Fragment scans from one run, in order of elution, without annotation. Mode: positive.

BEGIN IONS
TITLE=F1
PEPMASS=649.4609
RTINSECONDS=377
233.1910 803
287.9633 882
288.1457 823
313.8470 941
333.7790 725
371.1536 764
384.8200 999
422.1252 823
434.2867 744
488.3212 764
509.6198 960
511.0405 862
532.8696 941
557.2816 764
END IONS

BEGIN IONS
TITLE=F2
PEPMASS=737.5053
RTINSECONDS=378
194.1073 999
262.8285 718
311.0362 736
365.2457 683
367.2606 718
372.1777 754
409.2460 789
437.8277 754
445.0955 666
469.2692 666
508.9056 701
651.3036 929
670.4129 683
734.2496 666
END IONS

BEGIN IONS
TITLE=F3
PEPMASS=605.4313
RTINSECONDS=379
129.0094 76
177.1239 81
203.0025 95
236.9106 80
301.1475 69
331.2205 81
336.3109 69
362.7624 104
455.4296 73
476.7968 92
513.5723 76
602.3801 99
602.8931 71
605.4231 999
END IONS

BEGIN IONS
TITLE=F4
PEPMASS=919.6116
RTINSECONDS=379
250.9184 322
289.8272 177
319.9279 279
340.9182 181
341.9332 199
342.9319 177
565.9637 351
677.9885 576
678.9908 268
685.4405 583
686.4340 275
698.1191 199
789.9889 999
810.2536 199
END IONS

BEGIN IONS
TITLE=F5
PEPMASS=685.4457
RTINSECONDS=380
128.9485 671
225.0066 671
245.1107 780
255.9245 630
287.0861 643
357.1063 616
368.0852 616
384.1436 999
426.0438 671
440.2087 616
552.3287 985
553.3072 971
554.3400 630
681.1751 671
END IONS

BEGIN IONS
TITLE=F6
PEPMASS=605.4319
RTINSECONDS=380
117.0976 127
233.0058 127
297.0723 166
302.1398 145
350.8567 138
376.1591 138
419.0887 134
437.6698 124
449.0347 230
477.2970 184
527.9563 134
565.2600 176
579.4969 127
605.4230 999
END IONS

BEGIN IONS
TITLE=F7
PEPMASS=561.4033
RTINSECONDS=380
135.0002 678
136.9194 660
142.9343 898
197.0858 762
199.9179 745
217.1237 762
247.2498 881
323.7760 643
349.3411 695
369.2049 999
381.1668 745
445.6881 745
465.0023 643
510.7036 660
END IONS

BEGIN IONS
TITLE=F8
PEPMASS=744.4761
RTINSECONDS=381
191.1628 110
209.9779 113
218.8839 142
398.8808 106
406.8301 103
422.3382 125
458.8811 118
496.0752 103
511.2164 106
567.1354 106
618.6577 118
685.4365 999
686.4297 245
687.4653 178
END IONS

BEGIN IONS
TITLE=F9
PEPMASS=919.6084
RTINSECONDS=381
220.9677 262
247.9272 410
321.9319 310
339.9366 345
433.9388 253
434.9717 257
453.9422 288
454.9264 414
565.9620 345
677.9801 999
685.4374 545
686.4434 323
789.9946 720
790.9945 297
END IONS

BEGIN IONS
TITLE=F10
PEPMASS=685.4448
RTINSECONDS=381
320.0871 22
361.9064 25
385.1389 18
427.8162 18
440.2022 21
485.4319 18
496.2685 27
535.9987 20
557.8130 18
602.9912 23
671.1557 19
677.1967 18
682.4269 21
685.4356 999
END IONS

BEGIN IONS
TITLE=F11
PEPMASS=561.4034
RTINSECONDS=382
116.9856 103
199.0268 114
305.0354 87
306.9502 85
311.0680 80
353.1195 95
376.4178 99
411.6657 85
433.7688 93
440.1215 74
441.7096 106
457.9521 76
525.8502 103
561.3964 999
END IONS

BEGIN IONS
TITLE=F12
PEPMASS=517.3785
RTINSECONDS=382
101.0592 131
127.0436 102
135.9222 82
189.9649 91
196.0589 97
284.1530 95
299.3751 97
322.8098 97
362.9483 86
370.4105 97
492.4955 106
494.2151 93
515.3603 97
517.3730 999
END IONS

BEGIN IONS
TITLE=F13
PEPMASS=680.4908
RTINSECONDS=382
148.0814 381
243.1113 420
327.0763 480
439.1932 519
440.2055 739
495.2654 999
496.2663 801
505.1326 389
551.3290 473
552.3395 549
553.3427 465
568.4253 488
607.3903 549
608.3923 762
END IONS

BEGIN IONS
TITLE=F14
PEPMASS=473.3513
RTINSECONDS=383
95.0838 714
118.9743 730
132.8879 714
158.9947 777
162.1319 809
174.1223 666
230.1555 730
241.0579 999
243.8129 793
289.2548 809
322.8667 777
343.8532 777
384.2228 650
427.2108 714
END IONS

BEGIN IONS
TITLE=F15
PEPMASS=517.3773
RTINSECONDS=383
107.9617 761
186.1193 785
254.1126 832
286.8969 951
330.8329 737
337.0919 999
376.8732 809
385.1870 904
428.8456 880
450.1188 690
457.3683 642
487.2003 737
504.4837 832
508.0842 880
END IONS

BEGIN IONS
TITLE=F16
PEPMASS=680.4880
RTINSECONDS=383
216.9710 276
223.9061 308
343.2261 295
383.1314 289
384.1362 578
439.1997 616
495.2684 421
496.2734 861
497.2828 314
551.3201 999
552.3212 308
607.3857 396
608.3904 553
625.3879 283
END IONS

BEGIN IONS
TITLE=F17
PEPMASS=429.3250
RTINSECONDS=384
74.0682 812
120.0862 702
141.0510 578
145.0213 718
172.9921 687
198.1234 672
211.1327 734
214.1627 812
217.0148 890
224.1413 734
288.9737 640
326.0320 999
345.0202 984
358.2990 656
END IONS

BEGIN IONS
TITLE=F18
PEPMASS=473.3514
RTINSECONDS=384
113.0940 744
135.1110 940
203.0619 724
250.1873 842
262.1769 783
275.8799 901
298.2324 979
317.0600 901
324.9799 823
349.3591 999
369.1469 920
392.8295 803
394.8518 803
422.6566 705
END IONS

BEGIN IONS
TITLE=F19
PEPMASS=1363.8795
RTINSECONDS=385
181.0228 201
185.0672 195
360.2002 271
486.7959 239
504.9797 190
647.8436 239
666.4553 217
686.4461 195
701.4078 760
702.4087 999
792.8136 185
855.2075 299
906.6118 206
1245.5293 223
END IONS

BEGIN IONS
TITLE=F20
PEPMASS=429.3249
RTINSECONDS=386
93.0550 737
96.8619 704
146.0923 737
154.9849 835
183.1068 884
188.1039 721
201.1493 950
209.1104 802
223.9031 753
227.1190 802
284.1090 770
311.2924 999
359.1699 852
362.3907 688
END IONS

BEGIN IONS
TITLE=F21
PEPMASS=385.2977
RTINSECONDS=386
101.0251 923
154.9353 716
160.9910 829
210.1161 678
216.0923 923
239.0597 999
250.1654 923
255.1157 716
260.1507 923
269.0404 811
299.2542 886
327.0787 829
352.6928 904
382.3524 735
END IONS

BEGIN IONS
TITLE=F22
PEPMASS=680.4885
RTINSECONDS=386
235.1095 378
334.2626 271
383.1451 502
384.1603 299
439.2046 587
440.2069 683
453.3675 254
495.2687 999
551.3166 502
552.3301 384
553.3212 282
607.3950 446
608.3822 390
664.4581 282
END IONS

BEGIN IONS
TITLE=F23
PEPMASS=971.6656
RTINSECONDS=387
216.9387 27
221.1509 32
309.1344 61
309.2022 153
312.2130 30
447.9004 26
486.1991 31
685.4325 999
686.4350 545
686.7854 36
687.4350 101
687.5374 45
688.4836 39
782.6364 27
END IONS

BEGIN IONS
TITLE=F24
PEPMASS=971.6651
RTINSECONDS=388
179.0894 39
210.2345 32
307.1069 32
309.2049 273
392.8338 35
545.7648 33
566.1826 32
631.0999 32
672.0887 33
685.4318 999
686.4388 525
686.5370 35
687.4381 83
850.7788 33
END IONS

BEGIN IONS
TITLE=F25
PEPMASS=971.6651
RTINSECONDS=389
176.8114 68
305.2053 68
309.1365 129
309.2108 298
313.2091 64
354.9053 68
372.0282 77
531.7994 65
628.5972 65
684.6808 99
685.4355 999
686.4341 439
687.4385 175
784.4080 65
END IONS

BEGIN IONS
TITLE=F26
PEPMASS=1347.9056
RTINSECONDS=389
358.0543 20
449.0848 21
622.5341 23
675.3895 21
684.6902 23
684.8517 24
685.4337 999
685.5286 36
686.4346 489
687.4418 141
688.4506 36
704.4329 26
913.1379 26
END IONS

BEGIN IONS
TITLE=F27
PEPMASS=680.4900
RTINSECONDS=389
251.0539 289
342.8684 296
363.1641 329
439.2035 821
439.3197 342
440.2046 539
456.0964 309
495.2638 999
496.2593 440
551.3246 841
552.3260 579
607.3820 375
608.3867 453
609.3776 361
END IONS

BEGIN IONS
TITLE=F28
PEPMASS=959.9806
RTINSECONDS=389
98.0940 101
191.0305 105
293.2116 117
297.2383 613
298.2073 140
298.2402 91
301.1784 124
434.9587 117
461.1557 91
685.1955 96
685.4275 999
686.4413 206
688.0325 105
822.8903 96
END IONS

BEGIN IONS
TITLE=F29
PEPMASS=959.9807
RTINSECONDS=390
133.9845 140
158.9595 143
175.1032 125
177.1158 134
294.2792 137
295.1368 125
296.1258 131
297.2384 387
298.2397 155
301.1371 198
326.8842 134
551.3582 137
685.4274 999
686.4435 350
END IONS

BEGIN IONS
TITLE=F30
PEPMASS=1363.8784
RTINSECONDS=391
351.0314 210
445.1246 164
607.3919 180
672.2121 160
685.4211 160
701.4050 999
702.4092 340
703.4106 180
731.6358 176
750.7791 185
827.6871 160
915.3823 210
1089.1422 172
1299.4772 269
END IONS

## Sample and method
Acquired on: maXis
Dose: 10 µM
Run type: standard
Extract: methanol
Project: NIH Pharmacologically Active Library
